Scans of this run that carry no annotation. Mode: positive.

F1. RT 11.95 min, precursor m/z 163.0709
- >50%: 105.0341
- 20-50%: 132.9796
- 5-20%: 106.0384 113.9676 116.9665 133.9585 139.9828 141.9517

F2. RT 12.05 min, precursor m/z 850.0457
- >50%: 808.0020
- 20-50%: 809.0067 850.0400
- 5-20%: 411.9457 518.8619 675.9695 676.0200 723.0314 778.5968 807.9062

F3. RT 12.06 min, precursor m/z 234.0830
- >50%: 146.9724 181.9522 187.9333 204.9200 207.9566 210.1080 210.9349 211.9382 219.0854 234.0835

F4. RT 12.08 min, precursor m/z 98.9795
- >50%: 87.0029 96.0107
- 20-50%: 77.9994 97.0090

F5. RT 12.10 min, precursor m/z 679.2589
- >50%: 365.1365
- 20-50%: 337.1091 366.1345
- 5-20%: 93.0710 338.1083 411.9438 578.7272 579.5933 623.9105 637.4404

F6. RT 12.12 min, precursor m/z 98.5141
- >50%: 87.0048 96.0109
- 20-50%: 90.9458 97.0008
- 5-20%: 95.9851

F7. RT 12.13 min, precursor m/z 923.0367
- >50%: 677.9779 789.9917
- 20-50%: 247.9329 321.9326 565.9646
- 5-20%: 229.9214 319.9342 453.9488 678.9795 790.9945

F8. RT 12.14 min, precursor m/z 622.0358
- >50%: 622.0330
- 5-20%: 149.0582 246.9228 292.8032 337.1176 338.1189 387.6996 433.3165 455.9985 539.9978

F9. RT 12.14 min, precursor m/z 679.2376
- >50%: 365.1381
- 20-50%: 337.1065
- 5-20%: 163.0725 191.1006 216.9008 255.0629 338.1108 365.0527 366.1378 532.8713

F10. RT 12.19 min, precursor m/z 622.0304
- >50%: 622.0217
- 5-20%: 245.9380 290.0118 307.1860 329.9392 331.9607 337.1043 468.8528 528.9402 533.6731

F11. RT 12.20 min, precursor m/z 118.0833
- >50%: 118.0858
- 5-20%: 94.9433

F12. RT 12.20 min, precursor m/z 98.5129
- >50%: 87.0043 96.0094
- 5-20%: 88.0227

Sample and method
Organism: Homo sapiens
MS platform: maXis
Material: feces
Title: Danone fermentation study
